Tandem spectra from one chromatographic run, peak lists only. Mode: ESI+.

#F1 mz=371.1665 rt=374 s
<mz_array>146.9135 204.1051 215.0629 221.1360 234.9738 259.0876 259.1372 283.2644 331.2406 338.0944 346.2095 351.2230 356.1064 365.1377 368.0035 369.1564 369.3368 369.3680 371.1653</mz_array>
<intensity_array>3 8 7 14 6 3 3 23 13 9 8 7 1 10 4 7 3 8 100</intensity_array>

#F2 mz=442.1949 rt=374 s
<mz_array>191.0551 195.1275 196.0819 196.1008 276.9992 341.0508 363.3119 364.3234 365.1442 380.8656 381.2833 383.1624 392.0147 395.8862 401.1667 402.1705 419.1732 421.0716 421.2389 422.2860 424.1746 424.4214 430.6661 434.2428 437.1834 437.3064 440.1835 442.1941</mz_array>
<intensity_array>11 10 16 18 10 10 100 13 15 15 13 34 13 19 14 18 54 9 13 13 15 9 14 14 36 16 14 39</intensity_array>

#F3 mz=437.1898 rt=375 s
<mz_array>103.0800 177.1173 184.9416 213.9807 222.9762 245.2298 255.2316 258.9889 275.1503 277.0187 283.0381 295.0189 301.1834 324.9470 327.2000 343.8742 362.2113 365.1348 366.1568 371.1662 383.1596 401.1633 415.0195 417.0805 419.1763 421.1700 435.1442 437.1893</mz_array>
<intensity_array>7 10 7 6 18 6 8 10 8 6 7 6 7 5 10 6 9 6 6 10 10 25 7 11 99 14 6 100</intensity_array>

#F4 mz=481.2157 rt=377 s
<mz_array>89.0562 98.0595 133.0864 180.1056 201.0754 219.1639 227.2005 239.1391 241.1602 256.8828 257.1433 261.1746 262.9171 278.1832 283.2549 293.1652 307.1807 309.2745 335.3519 377.2360 419.2765 457.3289 461.2396 461.2916 463.2543 475.3236 479.2928 481.2120</mz_array>
<intensity_array>27 26 27 28 18 28 18 19 21 18 17 24 27 24 19 28 23 32 20 22 23 19 21 25 29 35 80 100</intensity_array>

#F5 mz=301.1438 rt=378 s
<mz_array>226.0072 239.2315 245.9323 272.7247 275.1477 283.1746 284.2435 285.2772 293.1541 296.9377 301.1434</mz_array>
<intensity_array>8 4 18 15 17 23 15 14 9 12 100</intensity_array>

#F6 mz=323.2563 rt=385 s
<mz_array>98.9855 139.1517 157.1232 214.1574 214.8499 235.0238 239.8959 243.9427 247.2404 265.2551 267.1647 276.9462 303.1776 304.1810 321.2138 323.2593</mz_array>
<intensity_array>8 17 11 8 6 13 14 14 6 25 10 9 10 13 8 100</intensity_array>

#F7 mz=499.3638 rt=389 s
<mz_array>85.1009 117.0922 133.0869 177.1136 217.1069 232.0909 233.0714 239.2399 256.2377 257.2563 263.1581 270.1405 282.2711 283.1664 283.2673 288.1532 396.4470 401.2495 443.3612 464.8568 474.2826 476.2964 480.4753 487.2620 490.3453 497.3272 497.7938 499.3611</mz_array>
<intensity_array>8 6 14 5 2 3 4 2 3 3 3 3 4 4 13 2 2 3 2 2 3 2 3 3 3 7 7 100</intensity_array>

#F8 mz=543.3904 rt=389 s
<mz_array>83.0974 89.0573 95.0878 133.0850 161.1140 177.1129 178.1187 189.0459 221.1384 233.0699 251.0815 269.2475 283.2637 303.1061 309.2753 319.1709 380.8476 430.1570 469.7499 507.5063 513.7605 535.3458 535.7812 540.8890 541.0135 541.3238 541.8375 543.3853</mz_array>
<intensity_array>5 6 8 13 4 8 5 4 8 5 5 5 14 4 4 5 4 4 6 10 4 5 6 5 4 9 9 100</intensity_array>

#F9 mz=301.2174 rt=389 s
<mz_array>117.0701 137.1570 159.1158 161.0751 161.1299 173.1293 194.9074 195.1297 232.8811 242.1462 255.2147 256.2186 263.0462 263.9164 265.1449 267.1462 283.1606 285.1425 285.1749 299.1463 299.2649 301.2136</mz_array>
<intensity_array>18 7 43 55 33 66 39 51 42 33 50 39 55 35 54 16 100 12 67 37 19 49</intensity_array>

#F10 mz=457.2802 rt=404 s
<mz_array>87.0420 101.0619 160.1235 173.0673 182.0773 204.0837 219.0503 222.9807 232.0973 249.1417 283.1833 283.2596 284.8576 285.1245 288.1587 308.1047 329.1494 360.2182 363.1360 370.2019 374.8025 382.2288 415.1825 432.2198 433.2002 438.1945 451.2020 457.2734</mz_array>
<intensity_array>6 8 6 10 9 13 6 10 12 8 9 17 9 7 13 8 8 6 7 7 8 7 15 8 18 9 16 100</intensity_array>

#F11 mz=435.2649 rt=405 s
<mz_array>117.0937 180.0721 183.2140 201.0407 204.0825 205.0482 244.0550 249.0676 251.0735 263.1081 283.2690 293.0991 295.1801 327.0900 367.1342 377.2308 379.1570 387.2375 397.1642 410.7094 413.2567 415.1917 416.1816 417.1794 417.3273 425.1628 433.1866 435.2656</mz_array>
<intensity_array>21 17 16 16 18 29 17 20 12 19 52 13 11 11 21 14 15 14 12 21 16 36 24 18 16 12 46 100</intensity_array>

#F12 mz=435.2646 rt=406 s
<mz_array>160.0631 165.1589 173.0650 219.0550 226.0966 237.0718 248.0995 263.1143 279.1271 283.2648 331.1438 333.2246 338.2063 360.2253 369.0511 373.3085 379.1575 386.3461 401.3224 415.1671 415.1966 417.1900 418.2226 420.2853 421.3458 433.1895 433.3466 435.2619</mz_array>
<intensity_array>6 7 17 15 16 6 9 17 7 32 8 5 11 8 6 5 5 5 6 9 5 6 6 5 6 14 9 100</intensity_array>

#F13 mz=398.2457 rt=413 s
<mz_array>81.0697 109.1013 115.9672 189.1147 208.0595 214.7473 215.2132 219.0541 223.0466 226.0996 263.0860 270.1270 278.9714 279.1333 279.2705 283.2643 284.2780 289.1007 307.1088 311.2901 312.2950 321.2711 322.0956 323.7057 350.3432 354.2144 381.1450 398.2422</mz_array>
<intensity_array>8 8 5 3 7 2 2 7 4 8 15 7 2 17 3 16 8 5 6 5 4 5 5 8 7 9 8 100</intensity_array>

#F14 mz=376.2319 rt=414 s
<mz_array>101.0174 164.1604 173.0643 182.0753 193.0469 204.0812 211.0447 213.0960 219.0562 233.0736 236.0591 248.1048 255.2239 257.0765 263.0796 266.2825 267.0728 283.2641 284.2653 286.1767 287.2366 290.0998 301.6769 307.1076 337.1189 351.1332 373.8918 376.2326</mz_array>
<intensity_array>5 5 4 6 4 6 3 4 4 6 4 11 4 4 5 5 5 11 4 4 3 5 1 16 2 7 3 100</intensity_array>

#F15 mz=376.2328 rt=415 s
<mz_array>167.0652 177.1166 189.0730 195.1207 207.0576 213.0858 226.0960 235.0988 237.0767 248.1049 257.1160 283.2649 284.2535 301.1965 307.1193 352.1454 376.2299</mz_array>
<intensity_array>11 7 3 15 7 10 16 3 9 9 13 8 5 8 7 8 100</intensity_array>

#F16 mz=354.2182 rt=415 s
<mz_array>133.0997 145.0163 159.0275 160.0573 182.0709 184.0678 189.0439 201.1361 204.0888 213.0809 235.1042 236.1073 237.1018 263.0764 263.2518 266.2582 275.0716 278.1023 283.2648 293.0812 301.1850 313.2799 323.1900 331.3055 332.3018 337.1168 338.2687 354.2173</mz_array>
<intensity_array>4 4 3 4 17 7 5 3 2 5 9 5 4 4 6 4 6 4 25 5 8 4 8 4 3 10 3 100</intensity_array>

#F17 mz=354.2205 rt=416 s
<mz_array>154.0576 159.0302 161.1329 175.0148 182.0732 204.0871 207.0548 235.1056 237.0690 245.2312 249.0645 263.0817 279.1798 283.2625 283.3328 284.2606 294.0904 295.1989 302.2566 307.1063 319.1052 326.3343 331.3075 337.1109 338.1272 338.8980 346.2113</mz_array>
<intensity_array>58 42 31 39 100 66 47 62 35 56 65 37 89 82 59 65 37 27 13 69 42 46 21 43 39 44 51</intensity_array>

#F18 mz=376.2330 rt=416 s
<mz_array>89.0575 107.0711 169.1944 172.0344 174.0678 176.0677 181.0744 182.0718 189.0392 191.0474 195.0793 200.1706 219.0565 226.0934 231.0524 237.0586 263.0781 283.2620 284.2630 287.0989 301.1812 301.6810 319.1036 323.1966 354.0782 354.2219 363.1290 376.2285</mz_array>
<intensity_array>11 6 8 7 5 12 12 10 8 5 13 9 11 9 8 9 8 28 13 9 38 9 9 24 2 3 5 100</intensity_array>

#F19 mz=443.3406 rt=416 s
<mz_array>129.0744 146.0882 189.0414 193.0354 219.0884 237.0601 251.1481 270.1234 283.2657 284.2661 314.1450 315.1475 323.1647 339.1996 363.1238 395.2332 413.2234 413.8571 424.3874 438.1998 441.2702 441.3224 443.3363</mz_array>
<intensity_array>1 5 4 8 6 3 5 9 17 4 2 7 5 5 5 6 2 5 3 2 4 6 100</intensity_array>

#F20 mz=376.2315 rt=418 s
<mz_array>137.0121 161.0525 167.0610 182.0687 189.0424 204.0857 213.0836 219.0457 248.1118 257.1089 261.0863 263.0789 275.0886 276.2662 279.1690 283.2617 283.9545 284.2603 301.1846 323.2007 359.9284 376.2296</mz_array>
<intensity_array>9 9 4 13 6 8 7 8 7 11 7 6 6 2 8 20 2 5 14 8 4 100</intensity_array>

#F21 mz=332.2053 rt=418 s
<mz_array>117.0725 125.1298 160.0577 182.0711 184.0749 213.0807 214.0824 223.0455 237.0657 249.0708 264.0818 279.1718 283.2657 284.2803 285.2749 289.0973 307.1113 315.2900 330.3099 332.2029</mz_array>
<intensity_array>11 8 21 13 14 12 11 17 17 8 12 11 17 8 14 11 10 10 8 100</intensity_array>

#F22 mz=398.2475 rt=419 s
<mz_array>189.0422 189.0772 189.2336 204.0809 207.1240 218.9861 219.0552 226.0923 270.1196 279.1249 283.2681 301.1961 307.1011 307.1465 311.2857 317.2042 319.1045 337.1064 363.2937 396.2178 396.3323</mz_array>
<intensity_array>32 42 13 90 25 20 50 100 43 35 86 47 20 37 12 45 23 25 25 23 16</intensity_array>

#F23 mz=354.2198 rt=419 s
<mz_array>109.0987 182.0702 191.0854 204.0892 226.1024 235.0987 237.0740 263.0784 269.0924 281.0865 283.2656 289.0841 293.0866 301.1866 301.6865 307.0992 324.1055 337.1739 338.1269 354.2186</mz_array>
<intensity_array>4 14 6 9 9 9 7 9 1 4 8 5 7 6 8 8 2 7 4 100</intensity_array>

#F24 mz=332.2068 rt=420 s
<mz_array>117.0792 154.0569 160.0556 165.1678 169.1955 182.0663 213.0870 232.0605 275.0827 279.1709 283.2722 313.3018 332.2051</mz_array>
<intensity_array>7 7 10 8 8 9 8 4 3 8 8 2 100</intensity_array>

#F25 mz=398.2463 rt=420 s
<mz_array>132.0683 133.0862 165.0587 182.0696 189.0834 195.0775 204.0819 207.0570 226.0966 248.1143 270.1290 281.9100 283.2639 284.2584 284.2848 286.2152 296.1022 296.3004 323.2035 345.2143 398.2423</mz_array>
<intensity_array>4 5 4 7 8 9 20 4 9 10 12 2 11 4 2 3 3 5 5 7 100</intensity_array>

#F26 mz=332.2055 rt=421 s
<mz_array>83.0829 124.1160 181.0365 182.0720 207.0524 249.0586 283.2594 293.0913 301.1819 301.6889 313.2789 332.2055</mz_array>
<intensity_array>28 19 6 30 24 22 43 22 36 31 10 100</intensity_array>

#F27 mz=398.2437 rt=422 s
<mz_array>145.0509 182.0721 189.0392 211.0468 219.0529 240.1050 283.2687 296.2924 301.1802 307.1102 319.1119 340.8586 345.2043 351.3503 383.3199 395.1685 396.3541 398.2455</mz_array>
<intensity_array>12 8 8 9 9 4 13 12 3 8 5 2 4 5 6 5 12 100</intensity_array>

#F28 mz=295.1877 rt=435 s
<mz_array>101.0603 128.0481 154.0589 168.0666 175.0264 176.0711 177.0753 181.0381 189.0482 193.0364 207.0573 215.0545 219.0543 219.0855 220.0636 233.0755 237.0662 245.0632 263.0806 264.0855 273.1682 281.0842 283.2654 284.2667 295.1853</mz_array>
<intensity_array>2 3 15 3 3 50 3 2 5 2 9 3 12 2 3 3 3 2 8 4 4 6 10 8 100</intensity_array>

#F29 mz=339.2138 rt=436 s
<mz_array>154.0582 167.0646 175.0311 189.0453 189.0760 198.0792 201.0387 207.0573 211.0938 212.1007 219.0531 220.0961 221.0975 226.0463 233.0686 237.0659 245.0694 246.0706 263.0821 265.0928 283.2625 284.2712 289.1134 307.1073 308.1104 309.1064 333.1219 339.2099</mz_array>
<intensity_array>5 12 4 7 9 2 1 5 2 2 3 10 2 2 4 2 2 1 10 2 26 8 2 8 2 2 2 100</intensity_array>

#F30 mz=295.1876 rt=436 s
<mz_array>142.1581 145.0171 149.0118 154.0516 176.0690 203.0649 219.0529 237.0654 245.0697 263.0786 264.0953 265.0907 281.0947 284.2636 295.1846</mz_array>
<intensity_array>2 5 3 3 60 2 9 4 4 13 3 5 3 8 100</intensity_array>

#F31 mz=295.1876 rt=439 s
<mz_array>95.0853 145.0196 145.0514 167.0156 167.0700 168.0650 175.0268 176.0700 178.0630 189.0432 193.0438 207.0522 217.0354 219.0554 223.2387 235.0447 237.0722 253.0634 263.0839 273.1679 281.0972 283.2628 289.0918 295.1849</mz_array>
<intensity_array>3 5 4 2 5 2 2 41 3 6 3 4 2 8 2 2 4 2 16 2 3 19 3 100</intensity_array>

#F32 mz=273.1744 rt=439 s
<mz_array>89.0619 132.1014 145.0195 147.1188 154.0579 156.0572 207.0558 221.0740 237.0587 255.2090 263.0809 265.1574 273.1714</mz_array>
<intensity_array>4 5 7 4 100 5 10 5 9 4 32 4 65</intensity_array>

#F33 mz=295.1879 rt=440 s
<mz_array>85.1061 154.0613 175.0243 176.0693 187.0620 189.0410 193.0354 207.0661 219.0570 220.0538 263.0792 264.0849 278.1819 283.2632 289.0873 295.1843</mz_array>
<intensity_array>3 3 3 33 2 4 2 2 9 2 20 3 2 8 2 100</intensity_array>

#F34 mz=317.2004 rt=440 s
<mz_array>149.0569 154.0569 159.0313 167.0652 175.0265 176.0672 189.0415 189.0791 198.0816 199.0870 219.0521 233.0722 259.1884 263.0790 270.2318 283.1552 283.2626 284.2342 284.2644 289.0926 290.1056 307.1068 307.1469 315.1721 317.1985</mz_array>
<intensity_array>8 4 3 6 7 8 2 3 18 4 4 2 3 18 3 3 18 3 3 4 4 18 2 1 100</intensity_array>

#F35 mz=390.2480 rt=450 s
<mz_array>101.0603 107.0691 149.0249 181.0627 182.0650 219.0500 219.1239 226.0949 248.1074 249.0690 251.0846 257.1174 294.2153 308.1977 311.2997 312.3018 313.2957 331.0738 337.1260 342.1189 363.1688 377.2429 381.1377 388.3905 390.2490</mz_array>
<intensity_array>5 21 15 15 21 19 4 4 18 10 12 51 3 12 60 3 11 6 9 12 4 8 17 9 100</intensity_array>

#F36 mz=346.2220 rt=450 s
<mz_array>109.0704 160.0530 167.0579 183.1676 183.2087 213.0873 227.0254 261.8090 264.0796 268.2450 288.9188 311.2900 312.0293 327.2763 329.2021 337.1163 344.1767 344.2434 346.2190</mz_array>
<intensity_array>8 10 10 8 8 22 9 7 10 2 8 15 8 6 7 11 8 7 100</intensity_array>

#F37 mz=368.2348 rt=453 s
<mz_array>160.0560 167.0631 168.8043 176.0331 189.0486 201.0428 204.0849 235.1026 237.0607 249.0814 254.1166 263.0726 293.0873 296.9273 311.2943 311.6693 311.9189 312.2936 315.6903 332.2225 338.1288 352.8992 366.3946 368.2329</mz_array>
<intensity_array>8 14 5 9 7 9 12 16 9 8 12 5 14 8 38 6 2 9 15 7 7 6 6 100</intensity_array>

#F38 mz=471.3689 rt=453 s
<mz_array>95.0899 117.0835 133.0835 151.1427 227.2022 250.1691 254.2492 276.9312 309.2801 312.1683 327.2183 341.0711 349.1853 363.1660 363.2319 411.3022 425.2480 452.3673 464.2108 464.2960 468.9635 469.1991 469.3100 469.3458 469.4601 471.3645</mz_array>
<intensity_array>6 3 2 2 4 4 2 3 5 4 2 3 3 4 2 3 2 2 2 5 4 5 26 4 2 100</intensity_array>

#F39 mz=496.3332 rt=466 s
<mz_array>91.0758 95.0860 103.0032 117.0972 167.1780 199.0936 210.1144 212.1019 232.1282 234.1473 247.2431 276.1290 283.2594 311.2890 325.3004 374.0146 378.2357 404.3796 414.1953 419.2329 457.3362 471.0998 486.3361 493.8562 494.3020 494.3319 494.5629 496.3296</mz_array>
<intensity_array>13 10 16 18 12 9 20 10 11 18 13 15 17 12 13 10 13 14 15 14 15 11 9 11 14 22 12 100</intensity_array>

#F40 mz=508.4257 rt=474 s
<mz_array>267.2661 311.2947 312.3000 385.3396 429.3567 491.3975 492.4062</mz_array>
<intensity_array>5 100 18 12 11 25 4</intensity_array>

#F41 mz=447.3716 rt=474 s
<mz_array>118.0921 181.1051 188.1043 193.0030 222.1458 231.2108 267.2752 300.8847 311.2961 312.2964 366.3309 385.3334 386.3318 445.3674</mz_array>
<intensity_array>7 6 8 7 10 7 7 5 100 33 9 16 8 7</intensity_array>

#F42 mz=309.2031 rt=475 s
<mz_array>95.0905 110.0654 117.0957 156.9919 167.0611 168.0729 176.0713 188.0334 218.8674 221.1938 233.0705 237.0720 248.8879 252.8355 263.0847 264.0748 287.1784 289.0963 307.1059 309.2021</mz_array>
<intensity_array>23 28 16 23 24 22 78 15 13 21 16 20 19 14 29 16 46 18 17 100</intensity_array>

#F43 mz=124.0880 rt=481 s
<mz_array>123.0944 124.0876 124.1868</mz_array>
<intensity_array>33 100 3</intensity_array>

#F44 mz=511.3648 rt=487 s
<mz_array>189.0136 245.1868 289.1587 311.2920 320.1842 332.7869 333.1953 352.8110 378.8356 391.0796 402.7775 406.1655 428.2253 443.1385 453.2326 497.6808 509.3086 509.3461 509.4003 509.6661 511.3590</mz_array>
<intensity_array>9 9 15 11 15 18 14 8 9 10 9 8 6 8 9 9 9 24 18 19 100</intensity_array>

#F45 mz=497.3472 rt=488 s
<mz_array>219.1720 234.1209 294.0936 305.1944 308.1016 312.2914 325.2381 327.1702 352.2220 359.2033 387.2985 404.7267 426.6614 434.7696 453.7538 476.6881 477.3777 481.2719 494.7641 494.9653 495.3271 495.3875 495.5869 495.8330 497.3465</mz_array>
<intensity_array>33 26 27 22 16 16 21 20 31 14 30 9 22 14 22 18 18 18 33 5 29 27 14 41 100</intensity_array>

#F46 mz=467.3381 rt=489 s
<mz_array>106.0657 162.9038 251.0517 256.8050 279.2283 322.3361 325.3227 370.2767 373.2204 421.8121 425.6574 448.2728 452.4260 463.7280 464.3698 467.3351</mz_array>
<intensity_array>3 2 4 4 2 2 3 3 3 5 4 3 3 2 2 100</intensity_array>

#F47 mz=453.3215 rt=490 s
<mz_array>117.0899 189.0884 302.8340 306.2159 341.3376 393.3011 408.3872 431.7597 441.7445 448.0328 451.4232 453.3191</mz_array>
<intensity_array>5 6 5 4 2 5 2 4 5 2 2 100</intensity_array>

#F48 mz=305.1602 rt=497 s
<mz_array>185.8839 213.0105 261.8998 262.8235 281.9064 303.1397 305.1584</mz_array>
<intensity_array>4 5 5 1 10 9 100</intensity_array>

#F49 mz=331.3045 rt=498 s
<mz_array>95.0163 131.0835 147.0826 149.0569 167.1859 253.2852 314.2928 329.1320 329.2824 331.3021</mz_array>
<intensity_array>5 31 19 30 18 18 19 27 19 100</intensity_array>

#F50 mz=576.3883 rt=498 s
<mz_array>107.0879 176.1212 199.0970 202.1685 245.0665 271.2675 277.2247 279.2380 325.3165 333.3329 337.3022 337.3216 360.0339 365.3509 381.3781 388.7958 411.0212 429.0873 439.3271 486.2822 499.3620 530.8047 540.3659 542.3721 552.7840 559.4735 573.4030 574.4097</mz_array>
<intensity_array>34 34 32 16 25 35 42 34 25 21 19 15 34 19 21 16 26 34 16 31 16 27 30 19 24 24 100 23</intensity_array>

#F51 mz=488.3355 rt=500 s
<mz_array>89.0593 107.9619 133.0878 147.1177 156.9902 177.1090 184.2135 206.1523 233.1207 254.1442 255.2361 259.1913 284.8161 380.2797 434.3618 435.2130 443.2874 463.2717 464.2547 470.0042 473.3480 477.3547 481.2674 481.7877 482.2937 486.3402 486.4249 488.3362</mz_array>
<intensity_array>16 5 9 8 6 9 7 10 4 8 8 7 6 5 6 8 5 5 4 4 4 12 9 8 4 14 8 100</intensity_array>

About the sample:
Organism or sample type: Homo sapiens
MS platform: maXis
Extract: ethanol-water 1:1
Clinical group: healthy
Material: facial skin swab
Method: C18 reverse phase, ESI positive, maXis
Title: Shiseido skin samples
